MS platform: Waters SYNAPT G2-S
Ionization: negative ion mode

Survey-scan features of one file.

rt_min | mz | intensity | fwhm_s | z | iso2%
12.73 | 908.562 | 9.8e2 | 15 | 1 | -
12.73 | 852.447 | 8.3e2 | 13 | - | -
12.73 | 728.519 | 7.4e2 | 6 | 1 | -
12.73 | 834.501 | 6.6e2 | 5 | 1 | -
12.73 | 780.550 | 6.2e2 | 7 | 1 | -
12.73 | 793.500 | 5.2e2 | 7 | - | -
12.73 | 117.929 | 4.5e2 | 10 | - | -
12.73 | 621.331 | 4.4e2 | 4 | - | -
12.73 | 802.533 | 3.7e2 | 6 | - | -
12.73 | 981.628 | 3.5e2 | 6 | - | -
12.74 | 752.521 | 3.4e3 | 5 | 1 | 25
12.74 | 922.541 | 1.6e3 | 21 | 1 | -
12.74 | 930.602 | 1.4e3 | 38 | 1 | 25
12.74 | 750.543 | 1.2e3 | 4 | 1 | -
12.74 | 760.488 | 1.2e3 | 6 | 1 | -
12.74 | 409.204 | 1.2e3 | 4 | - | -
12.74 | 500.277 | 9.9e2 | 12 | 1 | -
12.74 | 327.233 | 7.8e2 | 6 | - | -
12.74 | 267.115 | 6.5e2 | 22 | - | -
12.74 | 776.556 | 6.4e2 | 5 | 1 | -
12.74 | 899.579 | 6.1e2 | 4 | - | -
12.74 | 784.486 | 5.6e2 | 8 | 1 | -
12.74 | 786.503 | 5.4e2 | 7 | - | -
12.74 | 870.529 | 5.3e2 | 5 | - | -
12.74 | 872.560 | 4.9e2 | 13 | - | -
12.74 | 816.550 | 4.9e2 | 5 | - | -
12.74 | 508.340 | 4.7e2 | 5 | - | -
12.74 | 936.587 | 4.5e2 | 6 | 1 | -
12.74 | 898.539 | 4.4e2 | 13 | 1 | -
12.74 | 381.195 | 4.2e2 | 4 | - | -
12.74 | 714.507 | 4.0e2 | 5 | - | -
12.74 | 778.493 | 3.6e2 | 6 | - | -
12.74 | 526.293 | 3.5e2 | 8 | - | -
12.74 | 869.531 | 3.5e2 | 11 | - | -
12.74 | 769.499 | 3.4e2 | 6 | - | -
12.76 | 836.415 | 1.3e3 | 14 | 1 | -
12.76 | 934.575 | 4.9e2 | 5 | - | -
12.76 | 852.441 | 4.3e2 | 28 | 1 | -
12.78 | 213.015 | 4.9e2 | 18 | - | -
12.79 | 422.228 | 3.7e2 | 22 | - | -
12.81 | 335.296 | 7.4e2 | 4 | - | -
12.84 | 359.153 | 3.2e3 | 6 | 1 | -
12.84 | 427.215 | 2.7e3 | 5 | 1 | -
12.84 | 860.434 | 1.4e3 | 19 | - | -
12.84 | 878.579 | 1.2e3 | 25 | - | -
12.86 | 898.564 | 4.8e2 | 31 | - | -
12.87 | 585.327 | 1.4e3 | 9 | 1 | 21
12.87 | 852.569 | 8.3e2 | 28 | - | -
12.87 | 803.551 | 3.6e2 | 12 | - | -
12.91 | 776.522 | 1.5e3 | 19 | - | -
12.91 | 936.591 | 4.7e2 | 16 | - | -
12.91 | 876.578 | 3.7e2 | 13 | - | -
12.93 | 878.590 | 6.4e2 | 11 | 1 | -
12.93 | 307.194 | 5.0e2 | 10 | - | -
12.93 | 828.571 | 4.9e2 | 34 | - | -
12.93 | 816.553 | 4.5e2 | 20 | - | -
12.93 | 741.526 | 3.8e2 | 13 | - | -
12.94 | 791.543 | 1.1e3 | 11 | - | -
12.94 | 778.527 | 3.7e2 | 12 | - | -
12.96 | 791.535 | 1.6e3 | 26 | - | -
12.96 | 255.232 | 1.3e3 | 6 | - | -
12.98 | 750.544 | 8.4e2 | 14 | - | -
12.98 | 891.460 | 6.9e2 | 12 | - | -
12.98 | 817.555 | 5.1e2 | 15 | 1 | 22
12.98 | 803.560 | 4.8e2 | 15 | - | -
12.98 | 876.447 | 4.7e2 | 20 | 1 | -
12.99 | 855.591 | 4.8e2 | 19 | 1 | -
12.99 | 938.570 | 4.3e2 | 15 | 1 | -
13.02 | 777.525 | 9.3e2 | 19 | - | -
13.04 | 876.565 | 6.6e2 | 14 | - | -
13.04 | 804.553 | 6.6e2 | 10 | 1 | -
13.06 | 777.549 | 3.6e2 | 7 | - | -
13.07 | 794.566 | 3.6e2 | 7 | 1 | -
13.09 | 948.555 | 8.7e2 | 30 | 1 | -
13.09 | 892.529 | 4.0e2 | 5 | 1 | -
13.09 | 117.928 | 3.8e2 | 5 | - | -
13.11 | 235.101 | 3.4e2 | 8 | - | -
13.13 | 898.562 | 3.8e2 | 10 | - | -
13.14 | 878.556 | 4.1e2 | 4 | - | -
13.21 | 897.564 | 8.9e2 | 22 | - | -
13.22 | 886.447 | 3.7e2 | 10 | - | -
13.26 | 891.454 | 8.1e2 | 10 | - | -
13.27 | 605.374 | 4.8e2 | 6 | - | -
13.33 | 149.995 | 5.3e2 | 7 | - | -
13.33 | 248.973 | 3.4e2 | 4 | - | -
13.34 | 135.971 | 2.5e3 | 6 | - | -
13.36 | 97.934 | 1.7e3 | 7 | 1 | -
13.39 | 896.561 | 3.0e3 | 6 | 1 | -
13.39 | 904.587 | 2.7e3 | 5 | 1 | -
13.39 | 750.540 | 1.9e3 | 11 | 1 | -
13.39 | 139.929 | 1.3e3 | 5 | - | -
13.39 | 235.100 | 1.2e3 | 4 | - | -
13.39 | 923.579 | 1.2e3 | 10 | - | -
13.39 | 780.550 | 7.6e2 | 12 | 1 | -
13.39 | 752.522 | 5.8e2 | 16 | - | -
13.39 | 843.554 | 5.0e2 | 11 | - | -
13.41 | 817.498 | 2.9e3 | 6 | 1 | 50
13.41 | 621.332 | 2.2e3 | 13 | 1 | -
13.41 | 100.934 | 2.0e3 | 6 | - | -
13.41 | 904.476 | 2.0e3 | 5 | 1 | -
13.41 | 397.225 | 1.6e3 | 5 | - | -
13.41 | 834.399 | 1.4e3 | 6 | 1 | -
13.41 | 325.183 | 1.1e3 | 4 | - | -
13.41 | 505.335 | 1.1e3 | 4 | - | -
13.41 | 914.456 | 1.1e3 | 8 | - | -
13.41 | 868.556 | 1.1e3 | 7 | - | -
13.41 | 351.221 | 1.0e3 | 6 | - | -
13.41 | 841.500 | 9.3e2 | 6 | - | -
13.41 | 381.230 | 9.3e2 | 6 | - | -
13.41 | 476.284 | 8.3e2 | 6 | - | -
13.41 | 793.500 | 8.0e2 | 7 | - | -
13.41 | 769.500 | 7.9e2 | 6 | - | -
13.41 | 794.501 | 6.8e2 | 6 | - | -
13.41 | 679.407 | 6.5e2 | 6 | - | -
13.41 | 425.255 | 6.5e2 | 4 | - | -
13.41 | 791.480 | 6.4e2 | 8 | - | -
13.41 | 760.491 | 6.1e2 | 8 | - | -
13.41 | 789.418 | 5.9e2 | 7 | - | -
13.41 | 681.403 | 5.7e2 | 6 | - | -
13.41 | 748.487 | 5.6e2 | 15 | - | -
13.41 | 333.246 | 5.4e2 | 6 | - | -
13.41 | 712.489 | 4.5e2 | 11 | - | -
13.41 | 931.516 | 4.4e2 | 7 | - | -
13.41 | 815.483 | 3.5e2 | 8 | - | -
13.42 | 305.215 | 3.4e3 | 6 | - | -
13.42 | 321.210 | 3.4e3 | 4 | - | -
13.42 | 844.556 | 3.4e3 | 5 | 1 | 46
13.42 | 794.526 | 3.3e3 | 3 | 1 | -
13.42 | 135.895 | 3.3e3 | 3 | - | -
13.42 | 275.168 | 3.2e3 | 4 | - | -
13.42 | 1052.512 | 3.2e3 | 5 | 1 | 29
13.42 | 600.201 | 2.9e3 | 4 | - | -
13.42 | 950.513 | 2.9e3 | 4 | 1 | -
13.42 | 1028.508 | 2.5e3 | 6 | 1 | -
13.42 | 311.168 | 2.4e3 | 4 | - | -
13.42 | 573.205 | 2.3e3 | 3 | - | -
13.42 | 291.200 | 2.2e3 | 5 | - | -
13.42 | 896.471 | 2.1e3 | 4 | 1 | -
13.42 | 848.470 | 2.0e3 | 11 | 1 | -
13.42 | 624.201 | 2.0e3 | 4 | - | -
13.42 | 277.184 | 1.9e3 | 4 | - | -
13.42 | 118.927 | 1.7e3 | 7 | - | -
13.42 | 965.422 | 1.6e3 | 3 | - | -
13.42 | 814.426 | 1.5e3 | 3 | - | -
13.42 | 132.900 | 1.1e3 | 6 | - | -
13.42 | 1050.496 | 1.0e3 | 3 | - | -
13.42 | 818.514 | 6.8e2 | 11 | - | -
13.42 | 843.516 | 6.5e2 | 10 | - | -
13.42 | 303.199 | 6.2e2 | 8 | - | -
13.42 | 903.485 | 5.9e2 | 5 | - | -
13.42 | 100.926 | 5.6e2 | 5 | - | -
13.42 | 814.519 | 5.5e2 | 7 | - | -
13.42 | 918.478 | 4.9e2 | 9 | - | -
13.42 | 524.298 | 4.8e2 | 12 | - | -
13.42 | 936.503 | 4.1e2 | 8 | - | -
13.44 | 900.500 | 3.4e3 | 5 | 1 | -
13.44 | 898.481 | 3.2e3 | 10 | 1 | -
13.44 | 948.501 | 2.0e3 | 4 | 1 | -
13.44 | 114.934 | 1.8e3 | 7 | - | -
13.44 | 257.846 | 1.1e3 | 4 | - | -
13.44 | 872.473 | 1.0e3 | 9 | 1 | -
13.44 | 872.492 | 9.6e2 | 5 | 1 | -
13.44 | 814.509 | 8.6e2 | 5 | 1 | -
13.44 | 866.546 | 7.3e2 | 4 | - | -
13.44 | 595.315 | 5.9e2 | 9 | - | -
13.44 | 822.460 | 5.5e2 | 9 | - | -
13.44 | 662.328 | 3.6e2 | 12 | - | -
13.44 | 906.541 | 3.4e2 | 12 | - | -
13.46 | 738.504 | 3.2e3 | 13 | 1 | 28
13.46 | 816.551 | 2.6e3 | 9 | 1 | 56
13.46 | 599.318 | 2.2e3 | 6 | 1 | -
13.46 | 194.906 | 1.8e3 | 10 | - | -
13.46 | 526.290 | 1.6e3 | 7 | 1 | -
13.46 | 902.421 | 1.6e3 | 7 | 1 | 23
13.46 | 740.520 | 1.3e3 | 9 | 1 | -
13.46 | 864.569 | 1.3e3 | 8 | 1 | -
13.46 | 303.232 | 1.1e3 | 8 | - | -
13.46 | 588.329 | 1.0e3 | 5 | - | -
13.46 | 612.328 | 1.0e3 | 5 | - | -
13.46 | 564.328 | 9.8e2 | 7 | - | -
13.46 | 528.306 | 9.8e2 | 8 | - | -
13.46 | 990.472 | 9.7e2 | 5 | 1 | 87
13.46 | 847.480 | 9.5e2 | 4 | - | -
13.46 | 734.474 | 8.6e2 | 12 | 1 | -
13.46 | 774.504 | 8.5e2 | 11 | - | -
13.46 | 327.232 | 8.4e2 | 14 | - | -
13.46 | 476.278 | 8.1e2 | 8 | - | -
13.46 | 819.578 | 7.5e2 | 10 | 1 | -
13.46 | 928.437 | 7.4e2 | 6 | 1 | -
13.46 | 848.527 | 7.0e2 | 5 | - | -
13.46 | 478.291 | 5.9e2 | 9 | - | -
13.46 | 968.486 | 5.9e2 | 5 | - | -
13.46 | 814.537 | 5.6e2 | 14 | - | -
13.46 | 688.487 | 4.9e2 | 11 | - | -
13.46 | 902.569 | 4.5e2 | 23 | - | -
13.46 | 452.277 | 4.5e2 | 14 | - | -
13.46 | 1064.474 | 3.5e2 | 5 | - | -
13.46 | 778.522 | 3.4e2 | 11 | - | -
13.47 | 800.541 | 2.8e3 | 7 | 1 | -
13.47 | 747.562 | 2.2e3 | 7 | 1 | -
13.47 | 818.563 | 2.0e3 | 9 | - | -
13.47 | 774.524 | 1.9e3 | 5 | 1 | -
13.47 | 942.472 | 1.5e3 | 7 | 1 | -
13.47 | 255.233 | 1.1e3 | 36 | - | -
13.47 | 480.309 | 1.0e3 | 7 | 1 | -
13.47 | 687.540 | 1.0e3 | 8 | 1 | -
13.47 | 820.463 | 8.8e2 | 7 | - | -
13.47 | 994.498 | 8.5e2 | 11 | 1 | -
13.47 | 748.476 | 8.3e2 | 6 | 1 | -
13.47 | 281.248 | 7.6e2 | 20 | - | -
13.47 | 540.328 | 7.0e2 | 9 | - | -
13.47 | 279.233 | 6.6e2 | 15 | - | -
13.47 | 541.267 | 6.5e2 | 4 | - | -
13.47 | 868.531 | 6.4e2 | 12 | - | -
13.47 | 300.808 | 6.1e2 | 4 | - | -
13.47 | 844.520 | 6.0e2 | 13 | - | -
13.47 | 784.504 | 5.5e2 | 8 | - | -
13.47 | 892.529 | 4.8e2 | 15 | - | -
13.47 | 920.495 | 4.7e2 | 6 | - | -
13.47 | 264.856 | 4.6e2 | 11 | - | -
13.47 | 903.501 | 3.9e2 | 9 | - | -
13.47 | 258.588 | 3.9e2 | 8 | - | -
13.47 | 840.571 | 3.3e2 | 10 | - | -
13.49 | 918.542 | 1.8e3 | 8 | 1 | 36
13.49 | 922.575 | 1.4e3 | 6 | - | -
13.49 | 714.502 | 1.1e3 | 8 | 1 | -
13.49 | 902.506 | 1.0e3 | 13 | 1 | -
13.49 | 568.264 | 9.2e2 | 5 | - | -
13.49 | 846.476 | 6.2e2 | 6 | - | -
13.49 | 592.267 | 5.6e2 | 9 | - | -
13.49 | 775.519 | 5.4e2 | 10 | - | -
13.49 | 946.575 | 5.0e2 | 7 | - | -
13.49 | 1006.516 | 4.5e2 | 8 | - | -
13.49 | 736.489 | 4.2e2 | 14 | - | -
13.49 | 597.428 | 3.8e2 | 7 | - | -
13.49 | 884.541 | 3.5e2 | 8 | - | -
13.51 | 834.522 | 2.1e3 | 10 | 1 | -
13.51 | 858.518 | 2.1e3 | 8 | 1 | 37
13.51 | 938.527 | 9.9e2 | 9 | 1 | -
13.51 | 539.158 | 7.3e2 | 12 | - | -
13.51 | 968.471 | 5.0e2 | 9 | - | -
13.51 | 986.527 | 4.9e2 | 7 | - | -
13.51 | 820.571 | 4.7e2 | 8 | - | -
13.51 | 177.903 | 4.6e2 | 6 | - | -
13.51 | 1078.450 | 4.1e2 | 5 | - | -
13.51 | 171.947 | 3.6e2 | 5 | - | -
13.51 | 780.557 | 3.4e2 | 10 | - | -
13.53 | 258.085 | 1.4e3 | 11 | - | -
13.53 | 230.090 | 1.0e3 | 11 | - | -
13.53 | 185.074 | 7.6e2 | 11 | - | -
13.53 | 810.520 | 7.2e2 | 9 | - | -
13.53 | 191.075 | 5.6e2 | 10 | - | -
13.53 | 280.621 | 5.5e2 | 13 | - | -
13.53 | 192.082 | 4.5e2 | 13 | - | -
13.54 | 178.067 | 5.8e2 | 10 | - | -
13.54 | 833.509 | 5.3e2 | 9 | - | -
13.54 | 371.156 | 5.1e2 | 12 | - | -
13.54 | 296.617 | 5.1e2 | 12 | - | -
13.54 | 920.562 | 4.3e2 | 18 | - | -
13.54 | 1060.460 | 4.0e2 | 7 | 1 | -
13.57 | 274.885 | 2.9e3 | 22 | 1 | -
13.57 | 1034.454 | 8.9e2 | 8 | 1 | 28
13.57 | 157.012 | 6.3e2 | 23 | - | -
13.57 | 1102.439 | 5.7e2 | 6 | - | -
13.57 | 1038.484 | 4.1e2 | 11 | - | -
13.59 | 342.872 | 2.1e3 | 13 | 1 | -
13.59 | 966.465 | 1.3e3 | 14 | 1 | -
13.59 | 928.592 | 8.6e2 | 3 | - | -
13.59 | 150.916 | 3.9e2 | 9 | - | -
13.59 | 398.868 | 3.8e2 | 18 | - | -
13.59 | 104.954 | 3.4e2 | 8 | - | -
13.61 | 206.898 | 1.9e3 | 18 | - | -
13.61 | 268.868 | 6.3e2 | 12 | - | -
13.61 | 200.881 | 4.9e2 | 11 | - | -
13.61 | 534.842 | 3.8e2 | 19 | - | -
13.62 | 154.947 | 3.7e2 | 11 | - | -
13.64 | 478.846 | 1.3e3 | 14 | - | -
13.64 | 750.794 | 1.0e3 | 12 | - | -
13.64 | 238.932 | 9.5e2 | 22 | - | -
13.64 | 102.957 | 7.7e2 | 19 | - | -
13.64 | 456.896 | 5.0e2 | 13 | - | -
13.64 | 646.849 | 4.1e2 | 5 | - | -
13.64 | 292.986 | 3.8e2 | 17 | - | -
13.64 | 240.929 | 3.5e2 | 16 | - | -
13.64 | 1170.428 | 3.4e2 | 9 | - | -
13.66 | 410.859 | 1.6e3 | 11 | 1 | -
13.66 | 546.833 | 1.1e3 | 10 | - | -
13.66 | 306.918 | 1.1e3 | 15 | - | -
13.66 | 510.881 | 9.5e2 | 12 | - | -
13.66 | 614.820 | 7.2e2 | 9 | - | -
13.66 | 592.872 | 6.1e2 | 9 | - | -
13.69 | 886.769 | 8.6e2 | 11 | - | -
13.69 | 682.806 | 8.5e2 | 9 | - | -
13.69 | 578.867 | 8.0e2 | 11 | - | -
13.69 | 426.922 | 7.8e2 | 13 | - | -
13.69 | 870.796 | 7.4e2 | 9 | - | -
13.69 | 660.858 | 7.1e2 | 10 | - | -
13.69 | 524.885 | 6.1e2 | 7 | - | -
13.69 | 326.903 | 5.8e2 | 14 | - | -
13.69 | 456.900 | 5.5e2 | 13 | - | -
13.69 | 190.929 | 4.8e2 | 18 | - | -
13.69 | 308.915 | 4.0e2 | 14 | - | -
13.69 | 376.901 | 3.9e2 | 7 | - | -
13.69 | 1068.782 | 3.8e2 | 8 | - | -
13.69 | 954.742 | 3.8e2 | 10 | - | -
13.69 | 751.796 | 3.7e2 | 7 | - | -
13.71 | 672.856 | 3.0e3 | 6 | - | -
13.71 | 808.830 | 3.0e3 | 6 | 1 | -
13.71 | 740.842 | 3.0e3 | 6 | 1 | 19
13.71 | 996.816 | 2.4e3 | 5 | - | -
13.71 | 944.804 | 2.4e3 | 6 | - | -
13.71 | 514.891 | 2.0e3 | 17 | 1 | -
13.71 | 1012.789 | 1.9e3 | 6 | - | -
13.71 | 868.828 | 1.7e3 | 5 | - | -
13.71 | 582.878 | 1.6e3 | 15 | - | -
13.71 | 1148.760 | 1.6e3 | 6 | - | -
13.71 | 1064.801 | 1.5e3 | 5 | - | -
13.71 | 936.816 | 1.5e3 | 6 | - | -
13.71 | 962.822 | 1.4e3 | 4 | - | -
13.71 | 970.808 | 1.4e3 | 6 | - | -
13.71 | 1080.776 | 1.3e3 | 7 | - | -
13.71 | 826.849 | 1.2e3 | 4 | - | -
13.71 | 834.836 | 1.2e3 | 6 | - | -
13.71 | 1004.803 | 1.2e3 | 6 | - | -
13.71 | 718.852 | 1.2e3 | 9 | - | -
13.71 | 902.820 | 1.2e3 | 4 | 1 | -
13.71 | 818.782 | 1.1e3 | 9 | - | -
13.71 | 650.867 | 1.0e3 | 10 | - | -
13.71 | 910.805 | 1.0e3 | 5 | - | -
13.71 | 938.802 | 8.9e2 | 5 | - | -
13.71 | 932.806 | 8.8e2 | 7 | - | -
13.71 | 864.816 | 8.3e2 | 6 | - | -
13.71 | 442.892 | 8.1e2 | 13 | - | -
13.71 | 978.796 | 8.1e2 | 4 | - | -
13.71 | 374.905 | 7.9e2 | 10 | - | -
13.71 | 954.757 | 7.3e2 | 5 | - | -
13.71 | 948.779 | 6.8e2 | 7 | - | -
13.71 | 800.841 | 6.4e2 | 6 | - | -
13.71 | 842.821 | 6.4e2 | 8 | - | -
13.71 | 728.846 | 6.2e2 | 10 | - | -
13.71 | 796.833 | 6.2e2 | 10 | - | -
13.71 | 912.800 | 6.2e2 | 7 | - | -
13.71 | 1082.773 | 6.1e2 | 6 | - | -
13.71 | 1074.758 | 6.1e2 | 5 | - | -
13.71 | 854.827 | 5.9e2 | 7 | - | -
13.71 | 878.809 | 5.8e2 | 4 | - | -
13.71 | 880.791 | 5.3e2 | 9 | - | -
13.71 | 562.897 | 5.3e2 | 10 | - | -
13.71 | 970.725 | 5.2e2 | 6 | - | -
13.71 | 881.790 | 5.1e2 | 6 | - | -
13.71 | 896.825 | 5.1e2 | 6 | - | -
13.71 | 918.804 | 4.9e2 | 5 | - | -
13.71 | 922.816 | 4.8e2 | 7 | - | -
13.71 | 812.803 | 4.7e2 | 8 | - | -
13.71 | 714.839 | 4.5e2 | 10 | - | -
13.71 | 857.835 | 4.2e2 | 4 | - | -
13.71 | 867.806 | 4.1e2 | 3 | - | -
13.71 | 734.820 | 4.1e2 | 10 | - | -
13.71 | 674.859 | 4.0e2 | 7 | - | -
13.71 | 943.785 | 3.9e2 | 4 | - | -
13.71 | 782.827 | 3.7e2 | 8 | - | -
13.71 | 1038.712 | 3.7e2 | 6 | - | -
13.71 | 1090.737 | 3.5e2 | 8 | - | -
13.71 | 836.827 | 3.4e2 | 5 | - | -
13.71 | 222.960 | 3.4e2 | 12 | - | -
13.73 | 468.895 | 3.3e3 | 6 | 1 | -
13.73 | 876.816 | 2.4e3 | 6 | - | -
13.73 | 400.908 | 1.8e3 | 6 | - | -
13.73 | 824.805 | 1.3e3 | 5 | - | -
13.73 | 756.817 | 9.2e2 | 6 | - | -
13.73 | 960.777 | 8.3e2 | 6 | - | -
13.73 | 892.789 | 6.8e2 | 5 | - | -
13.73 | 1016.764 | 6.7e2 | 7 | - | -
13.73 | 394.890 | 6.5e2 | 12 | - | -
13.73 | 986.783 | 6.3e2 | 7 | - | -
13.73 | 494.910 | 6.1e2 | 8 | - | -
13.73 | 1084.750 | 6.0e2 | 6 | - | -
13.73 | 802.818 | 5.8e2 | 8 | - | -
13.73 | 1006.780 | 5.8e2 | 7 | - | -
13.73 | 1022.745 | 5.7e2 | 9 | - | -
13.73 | 902.743 | 5.5e2 | 7 | - | -
13.73 | 1020.775 | 5.5e2 | 6 | - | -
13.73 | 850.815 | 5.3e2 | 9 | - | -
13.73 | 666.840 | 5.2e2 | 11 | - | -
13.73 | 1000.788 | 5.1e2 | 7 | - | -
13.73 | 258.916 | 4.1e2 | 11 | - | -
13.73 | 676.829 | 4.0e2 | 9 | - | -
13.75 | 446.904 | 1.7e3 | 21 | - | -
13.75 | 332.921 | 1.4e3 | 7 | - | -
13.75 | 620.843 | 1.2e3 | 6 | - | -
13.75 | 290.948 | 7.1e2 | 13 | - | -
13.75 | 598.852 | 7.1e2 | 8 | - | -
13.75 | 264.934 | 6.7e2 | 7 | - | -
13.75 | 786.839 | 6.1e2 | 9 | - | -
13.75 | 688.830 | 5.9e2 | 5 | - | -
13.75 | 552.857 | 5.2e2 | 5 | - | -
13.75 | 834.757 | 4.2e2 | 16 | - | -
13.75 | 462.879 | 4.1e2 | 9 | - | -
13.75 | 698.781 | 4.0e2 | 13 | - | -
13.75 | 464.877 | 3.7e2 | 14 | - | -
